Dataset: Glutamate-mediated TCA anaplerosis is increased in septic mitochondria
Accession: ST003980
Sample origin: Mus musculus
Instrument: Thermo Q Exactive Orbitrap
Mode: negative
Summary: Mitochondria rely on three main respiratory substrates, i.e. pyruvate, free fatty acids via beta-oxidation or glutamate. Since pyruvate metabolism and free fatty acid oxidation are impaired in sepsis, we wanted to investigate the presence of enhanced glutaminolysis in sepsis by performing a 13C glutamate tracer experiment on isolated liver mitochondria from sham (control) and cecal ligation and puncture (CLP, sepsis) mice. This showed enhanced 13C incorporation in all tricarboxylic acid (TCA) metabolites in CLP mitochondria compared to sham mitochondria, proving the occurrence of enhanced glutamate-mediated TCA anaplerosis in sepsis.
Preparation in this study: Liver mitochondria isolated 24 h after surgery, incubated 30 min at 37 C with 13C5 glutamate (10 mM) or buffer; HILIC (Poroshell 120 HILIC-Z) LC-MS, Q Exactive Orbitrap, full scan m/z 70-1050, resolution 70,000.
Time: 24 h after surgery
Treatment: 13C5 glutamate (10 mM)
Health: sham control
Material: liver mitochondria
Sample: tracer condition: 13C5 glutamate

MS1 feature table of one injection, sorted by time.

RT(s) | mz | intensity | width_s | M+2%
1730 | 249.151 | 3.0e6 | 6 | -
1730 | 487.344 | 6.6e5 | 7 | -
1730 | 384.240 | 5.1e5 | 21 | -
1730 | 414.360 | 3.6e5 | 24 | -
1730 | 365.238 | 2.4e5 | 19 | -
1730 | 293.177 | 1.9e5 | 41 | -
1730 | 291.161 | 1.7e6 | 6 | -
1730 | 371.329 | 5.3e5 | 7 | -
1730 | 653.621 | 3.2e5 | 20 | -
1731 | 288.219 | 2.9e5 | 6 | -
1732 | 156.013 | 8.0e5 | 4 | -
1732 | 255.126 | 2.4e5 | 19 | -
1732 | 212.166 | 5.7e5 | 11 | -
1732 | 513.482 | 5.3e5 | 18 | -
1732 | 279.197 | 5.2e5 | 4 | -
1732 | 529.449 | 3.6e5 | 8 | -
1732 | 313.192 | 2.7e5 | 22 | -
1732 | 680.595 | 2.1e5 | 6 | -
1733 | 533.457 | 3.0e6 | 22 | -
1733 | 419.240 | 1.3e6 | 35 | -
1733 | 309.256 | 1.1e6 | 9 | -
1733 | 776.580 | 9.0e5 | 33 | -
1733 | 256.231 | 5.5e5 | 18 | -
1733 | 750.564 | 4.0e5 | 39 | -
1733 | 254.048 | 3.0e5 | 3 | -
1733 | 256.427 | 2.8e5 | 4 | -
1733 | 535.463 | 2.4e5 | 18 | -
1733 | 339.244 | 2.3e5 | 23 | -
1733 | 381.263 | 1.9e5 | 29 | -
1733 | 498.291 | 1.9e6 | 6 | 5
1733 | 540.465 | 3.8e5 | 11 | -
1734 | 587.509 | 1.5e6 | 42 | 11
1734 | 295.138 | 6.4e5 | 13 | -
1734 | 601.525 | 5.4e5 | 33 | -
1734 | 811.675 | 2.0e5 | 13 | -
1734 | 534.460 | 1.2e6 | 21 | -
1734 | 539.506 | 8.8e5 | 27 | -
1734 | 125.097 | 6.8e5 | 10 | -
1734 | 309.242 | 5.2e5 | 24 | -
1734 | 340.211 | 3.6e5 | 25 | -
